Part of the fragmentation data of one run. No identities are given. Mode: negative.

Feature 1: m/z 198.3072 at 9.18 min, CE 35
162.839 100
160.842 37

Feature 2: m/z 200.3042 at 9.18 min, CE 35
162.839 100
164.836 91

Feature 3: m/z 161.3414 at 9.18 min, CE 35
57.034 100
99.045 96
125.873 95
59.014 77
65.037 44

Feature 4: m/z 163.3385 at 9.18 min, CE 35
160.954 100
93.950 97
92.100 93
103.881 88

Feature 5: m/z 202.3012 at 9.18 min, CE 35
164.836 100
166.833 28

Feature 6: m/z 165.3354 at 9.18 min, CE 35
89.024 100
73.029 79
59.014 77
147.045 75
101.024 67
71.014 47
121.029 46
108.020 45
136.932 42
121.065 40
115.040 40
149.144 40
141.065 34
122.024 33

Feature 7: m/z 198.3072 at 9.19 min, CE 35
162.839 100
160.842 39

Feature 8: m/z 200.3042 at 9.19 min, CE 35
162.839 100
164.836 91

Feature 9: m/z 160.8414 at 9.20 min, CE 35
160.842 100
99.045 2
59.014 2
57.034 2
125.873 1
115.089 1
107.037 1
85.029 1
158.983 1

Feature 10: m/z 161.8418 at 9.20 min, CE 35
118.992 100
119.050 95
127.870 53
133.953 50
47.924 49
52.073 48

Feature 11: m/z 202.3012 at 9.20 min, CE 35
164.836 100
166.833 31

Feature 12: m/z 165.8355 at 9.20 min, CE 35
89.024 100
165.836 92
59.014 92
71.014 85
147.045 69
101.024 64
136.932 58
121.029 57
73.029 51
129.867 41
127.870 34

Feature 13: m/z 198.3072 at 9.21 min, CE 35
162.839 100
160.842 38

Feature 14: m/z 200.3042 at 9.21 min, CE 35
162.839 100
164.836 94

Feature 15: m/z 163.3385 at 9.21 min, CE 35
120.045 100
118.992 75
119.050 59
137.990 52
117.907 45
99.073 44
131.844 41
101.045 41
61.914 39

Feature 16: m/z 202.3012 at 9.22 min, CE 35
164.836 100
166.833 29

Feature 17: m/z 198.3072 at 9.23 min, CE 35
162.839 100
160.842 38

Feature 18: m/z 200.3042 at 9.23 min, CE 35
162.839 100
164.836 82

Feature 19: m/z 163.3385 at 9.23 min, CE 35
118.992 100
119.050 66
127.870 60
66.098 41

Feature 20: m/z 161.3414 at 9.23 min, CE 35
99.045 100
125.873 66
57.035 53
101.024 45
59.014 40
148.132 35
89.955 32
77.944 31
92.990 29

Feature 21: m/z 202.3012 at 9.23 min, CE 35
164.836 100
166.833 30

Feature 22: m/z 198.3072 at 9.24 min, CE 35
162.839 100
160.842 36

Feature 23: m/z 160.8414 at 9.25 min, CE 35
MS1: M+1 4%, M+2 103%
160.842 100
59.014 2
99.045 1
125.873 1

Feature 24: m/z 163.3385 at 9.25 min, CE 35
118.992 100
120.045 100
127.870 81
119.050 67
92.904 56
91.030 54

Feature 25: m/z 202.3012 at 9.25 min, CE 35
164.836 100
166.833 32

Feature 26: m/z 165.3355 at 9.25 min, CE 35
59.014 100
121.029 98
89.024 91
71.014 86
147.045 56
101.024 54
153.037 32

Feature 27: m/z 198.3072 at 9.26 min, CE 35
162.839 100
160.842 34

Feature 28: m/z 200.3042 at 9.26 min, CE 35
162.839 100
164.836 84

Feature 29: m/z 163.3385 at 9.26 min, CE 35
118.992 100
119.050 71
120.045 68
55.954 55
159.117 55

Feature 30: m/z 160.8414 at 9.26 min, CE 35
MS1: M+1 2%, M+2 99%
160.842 100
59.014 2
57.034 2
99.045 2
125.873 1
85.029 1
127.848 1
85.977 1
79.052 1
73.073 1

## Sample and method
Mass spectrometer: Thermo Orbitrap Exploris 480
Run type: pooled QC
Sample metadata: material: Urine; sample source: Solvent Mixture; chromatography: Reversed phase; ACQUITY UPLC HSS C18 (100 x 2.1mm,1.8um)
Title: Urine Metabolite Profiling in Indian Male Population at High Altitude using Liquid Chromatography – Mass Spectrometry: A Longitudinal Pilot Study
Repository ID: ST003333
